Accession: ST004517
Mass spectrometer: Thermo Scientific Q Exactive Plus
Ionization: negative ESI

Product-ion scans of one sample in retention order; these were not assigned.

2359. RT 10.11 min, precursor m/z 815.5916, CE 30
minor [below 20%]: 408.2831
major [above 20% of base peak]: 407.2795

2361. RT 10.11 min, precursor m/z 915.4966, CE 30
major [above 20% of base peak]: 97.4406 / 193.5822 / 246.7151 / 327.5709 / 381.6142 / 403.4839

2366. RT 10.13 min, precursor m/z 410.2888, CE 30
minor [below 20%]: 61.9881 / 82.0474 / 96.9595 / 158.9306 / 183.2161 / 344.2657 / 346.2735 / 364.2855
major [above 20% of base peak]: 410.2886

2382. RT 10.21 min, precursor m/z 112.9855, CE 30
major [above 20% of base peak]: 64.4856 / 65.8184 / 88.3569 / 89.1734 / 97.4385

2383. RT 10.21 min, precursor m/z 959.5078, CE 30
major [above 20% of base peak]: 95.1152 / 270.7596 / 436.2404 / 596.4910 / 609.7006 / 641.3387 / 755.7747 / 772.4031

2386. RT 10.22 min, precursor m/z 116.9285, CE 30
major [above 20% of base peak]: 51.4663 / 55.9063 / 61.2113 / 73.7691 / 92.9716 / 101.1736

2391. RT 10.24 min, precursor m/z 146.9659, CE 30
minor [below 20%]: 87.9251 / 102.9489
major [above 20% of base peak]: 61.9883

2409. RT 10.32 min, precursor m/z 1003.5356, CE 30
major [above 20% of base peak]: 82.9934 / 196.1466 / 277.7435 / 405.9737 / 570.7042

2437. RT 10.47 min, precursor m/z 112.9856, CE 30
major [above 20% of base peak]: 66.4380 / 67.8796 / 67.8836 / 71.2188 / 82.7040 / 97.4354 / 97.4416 / 101.4842

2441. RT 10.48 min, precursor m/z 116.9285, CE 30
major [above 20% of base peak]: 52.4314 / 54.8053 / 87.9431 / 89.2532 / 97.4386 / 98.5572

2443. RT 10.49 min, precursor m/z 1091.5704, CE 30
major [above 20% of base peak]: 95.0563 / 112.1454 / 142.8438 / 604.6862 / 649.1498 / 650.0446 / 655.8831

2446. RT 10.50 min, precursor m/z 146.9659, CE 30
minor [below 20%]: 87.9252 / 102.9484
major [above 20% of base peak]: 61.9883

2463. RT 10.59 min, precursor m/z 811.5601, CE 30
minor [below 20%]: 406.2671
major [above 20% of base peak]: 405.2639

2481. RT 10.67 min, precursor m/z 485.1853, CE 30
minor [below 20%]: 53.9118 / 67.9293 / 67.9339 / 96.9599 / 152.9865 / 332.1946
major [above 20% of base peak]: 331.1912

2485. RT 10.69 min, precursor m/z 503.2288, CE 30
minor [below 20%]: 186.7785 / 469.3211 / 479.7495
major [above 20% of base peak]: 68.0661 / 503.2268

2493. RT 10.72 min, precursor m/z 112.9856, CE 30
minor [below 20%]: 74.0632 / 75.8912
major [above 20% of base peak]: 67.8810 / 67.8850

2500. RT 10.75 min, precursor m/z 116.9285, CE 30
major [above 20% of base peak]: 52.1586 / 60.5468 / 64.5889 / 90.4110 / 97.4419 / 97.7653 / 102.7202 / 108.3970

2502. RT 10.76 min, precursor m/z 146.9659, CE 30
minor [below 20%]: 87.9253 / 102.9486 / 123.9457
major [above 20% of base peak]: 61.9883

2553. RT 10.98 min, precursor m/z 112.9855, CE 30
minor [below 20%]: 50.5947 / 51.2021 / 58.3301 / 62.3725 / 62.8482 / 64.8655 / 73.4200 / 96.8518
major [above 20% of base peak]: 67.8503 / 97.4368 / 97.4433

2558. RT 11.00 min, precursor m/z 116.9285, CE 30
major [above 20% of base peak]: 53.3473 / 68.0996 / 106.4880

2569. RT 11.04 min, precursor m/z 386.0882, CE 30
minor [below 20%]: 151.0037 / 210.0203
major [above 20% of base peak]: 84.0090 / 301.0709

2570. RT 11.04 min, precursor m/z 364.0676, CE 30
major [above 20% of base peak]: 61.9883

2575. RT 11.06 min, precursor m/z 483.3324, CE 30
major [above 20% of base peak]: 280.2227 / 323.2710 / 359.9615 / 431.4043 / 483.3268

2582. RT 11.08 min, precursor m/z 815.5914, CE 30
minor [below 20%]: 408.2831
major [above 20% of base peak]: 407.2795

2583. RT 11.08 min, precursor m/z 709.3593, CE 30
minor [below 20%]: 164.0113 / 286.0473 / 302.0749
major [above 20% of base peak]: 301.0714

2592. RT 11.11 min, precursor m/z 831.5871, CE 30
minor [below 20%]: 67.8928 / 67.8968 / 408.2840 / 424.2809
major [above 20% of base peak]: 407.2801 / 423.2746

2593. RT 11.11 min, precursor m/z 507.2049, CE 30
minor [below 20%]: 87.0614 / 96.9597 / 96.9695 / 99.9258 / 115.9208 / 116.9213 / 158.8478 / 273.1565 / 437.2850 / 462.2047 / 489.1954
major [above 20% of base peak]: 116.9284 / 461.1996 / 479.2106 / 507.2048

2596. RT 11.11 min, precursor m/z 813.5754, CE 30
minor [below 20%]: 406.2675
major [above 20% of base peak]: 405.2641 / 407.2798

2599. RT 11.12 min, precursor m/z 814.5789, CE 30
major [above 20% of base peak]: 407.2797

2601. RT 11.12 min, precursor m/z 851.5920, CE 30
minor [below 20%]: 300.0683 / 311.0758 / 519.5142 / 585.2479 / 659.8467 / 700.3693
major [above 20% of base peak]: 407.2825 / 443.2554 / 444.2625

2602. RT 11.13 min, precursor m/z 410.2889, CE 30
minor [below 20%]: 326.2577 / 328.2655 / 346.2740 / 356.2573 / 364.2911 / 366.2996 / 392.2769
major [above 20% of base peak]: 410.2885

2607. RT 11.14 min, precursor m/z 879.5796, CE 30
minor [below 20%]: 96.9599 / 472.2466
major [above 20% of base peak]: 471.2414

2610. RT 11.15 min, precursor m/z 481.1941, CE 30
minor [below 20%]: 67.9251 / 111.9591 / 140.1438 / 144.9636
major [above 20% of base peak]: 61.9882 / 67.9212 / 96.9598 / 164.0714 / 418.1970

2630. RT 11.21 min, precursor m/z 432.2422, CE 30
minor [below 20%]: 173.1019
major [above 20% of base peak]: 155.0896 / 171.1029 / 345.2106 / 432.2423

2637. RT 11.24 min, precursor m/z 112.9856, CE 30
minor [below 20%]: 58.6487 / 83.3300 / 89.0289 / 92.9939
major [above 20% of base peak]: 67.7536 / 97.4428

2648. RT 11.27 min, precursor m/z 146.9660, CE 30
minor [below 20%]: 102.9485
major [above 20% of base peak]: 61.9883

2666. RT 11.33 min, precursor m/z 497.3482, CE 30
minor [below 20%]: 67.9652 / 89.0241 / 249.2526 / 296.8127 / 325.6844
major [above 20% of base peak]: 67.9692 / 497.3509

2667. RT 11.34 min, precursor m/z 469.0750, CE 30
minor [below 20%]: 61.9883 / 181.0659 / 225.0561 / 357.0623 / 379.0432 / 402.0900 / 423.2729 / 469.0771
major [above 20% of base peak]: 96.9598 / 121.0293 / 313.0712 / 401.0870

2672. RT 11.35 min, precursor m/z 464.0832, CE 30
minor [below 20%]: 67.9325 / 67.9366 / 92.1212 / 96.9600 / 121.0298 / 253.1344 / 345.2126 / 376.2026 / 401.0888 / 420.1929
major [above 20% of base peak]: 61.9883

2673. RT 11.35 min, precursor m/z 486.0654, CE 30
minor [below 20%]: 68.0767 / 225.0561 / 313.0717 / 357.0632 / 401.0887
major [above 20% of base peak]: 61.9883 / 96.9600 / 121.0295 / 486.0653

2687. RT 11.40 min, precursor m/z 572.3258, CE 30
minor [below 20%]: 61.9882 / 67.8946 / 79.9572 / 80.9651 / 124.0073 / 152.0022 / 175.1953 / 262.7113 / 276.3360 / 388.0580
major [above 20% of base peak]: 572.3260

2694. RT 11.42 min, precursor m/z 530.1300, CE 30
minor [below 20%]: 61.9882 / 304.2568 / 471.5701 / 473.0079
major [above 20% of base peak]: 84.0089 / 96.9598

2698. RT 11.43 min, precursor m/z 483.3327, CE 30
minor [below 20%]: 69.9044 / 79.9571 / 120.1089 / 210.0264 / 255.2323
major [above 20% of base peak]: 68.0211 / 483.3386

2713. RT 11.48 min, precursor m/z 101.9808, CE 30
major [above 20% of base peak]: 68.6665 / 84.0604

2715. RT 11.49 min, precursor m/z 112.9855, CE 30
major [above 20% of base peak]: 55.0112 / 55.2745 / 79.7468 / 90.0826 / 94.2615 / 101.6097

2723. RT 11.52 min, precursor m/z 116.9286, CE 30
major [above 20% of base peak]: 56.7117 / 61.7294 / 70.1738 / 82.0038 / 87.0841 / 97.4383

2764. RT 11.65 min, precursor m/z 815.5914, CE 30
minor [below 20%]: 408.2831
major [above 20% of base peak]: 407.2795

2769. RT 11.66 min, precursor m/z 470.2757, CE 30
minor [below 20%]: 67.8845
major [above 20% of base peak]: 61.9883 / 96.9599

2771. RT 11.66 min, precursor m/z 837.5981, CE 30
minor [below 20%]: 98.0608 / 259.7602 / 309.0749
major [above 20% of base peak]: 284.9915 / 407.2793 / 408.2785 / 550.3271 / 564.2247 / 837.5953

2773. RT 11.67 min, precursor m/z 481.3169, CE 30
minor [below 20%]: 76.0499 / 89.0244 / 215.1152 / 219.7948 / 370.3120 / 381.4051
major [above 20% of base peak]: 96.9600 / 481.3110

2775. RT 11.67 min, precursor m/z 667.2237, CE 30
major [above 20% of base peak]: 82.0130 / 110.9704 / 128.0351 / 148.0436 / 242.9758 / 326.2471

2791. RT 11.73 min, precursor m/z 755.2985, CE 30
major [above 20% of base peak]: 78.9191 / 81.0909 / 93.9047 / 121.0292 / 124.0126 / 128.0759 / 516.4345 / 551.4012 / 609.3320 / 677.6473

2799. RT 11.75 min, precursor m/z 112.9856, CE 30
major [above 20% of base peak]: 54.3122 / 70.2218 / 83.6264 / 88.1198 / 95.6843 / 101.8691

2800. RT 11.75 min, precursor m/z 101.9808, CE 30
major [above 20% of base peak]: 62.9308 / 75.0215 / 75.9773 / 86.7998

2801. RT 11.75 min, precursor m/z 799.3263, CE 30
major [above 20% of base peak]: 119.0967 / 121.0293 / 313.0850 / 402.7786 / 482.8337 / 566.0337 / 623.9747

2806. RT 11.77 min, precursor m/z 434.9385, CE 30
minor [below 20%]: 93.9857
major [above 20% of base peak]: 61.9883 / 68.0426 / 399.9671

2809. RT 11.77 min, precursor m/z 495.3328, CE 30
minor [below 20%]: 58.0572 / 62.9342 / 79.9770 / 96.9600 / 110.8692 / 152.8116 / 231.9447 / 295.3557 / 309.3225
major [above 20% of base peak]: 89.0243 / 495.3359

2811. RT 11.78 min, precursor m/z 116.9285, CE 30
major [above 20% of base peak]: 50.9769 / 59.7212 / 67.9570 / 67.9611 / 97.4407 / 110.4279

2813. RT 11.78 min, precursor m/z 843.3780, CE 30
major [above 20% of base peak]: 71.0791 / 222.7416 / 272.3018 / 473.2211 / 687.5330

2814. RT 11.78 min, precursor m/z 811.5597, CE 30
minor [below 20%]: 406.2675
major [above 20% of base peak]: 405.2641

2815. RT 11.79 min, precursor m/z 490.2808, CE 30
minor [below 20%]: 405.2642
major [above 20% of base peak]: 61.9883 / 84.0090

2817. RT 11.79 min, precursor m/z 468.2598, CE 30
minor [below 20%]: 68.0331 / 78.9589 / 79.9572 / 377.2119
major [above 20% of base peak]: 61.9883 / 96.9598

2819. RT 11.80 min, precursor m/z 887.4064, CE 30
minor [below 20%]: 210.8115 / 257.1716 / 261.1122
major [above 20% of base peak]: 67.8986 / 67.9026 / 121.0299 / 171.1498 / 719.1035 / 781.2167
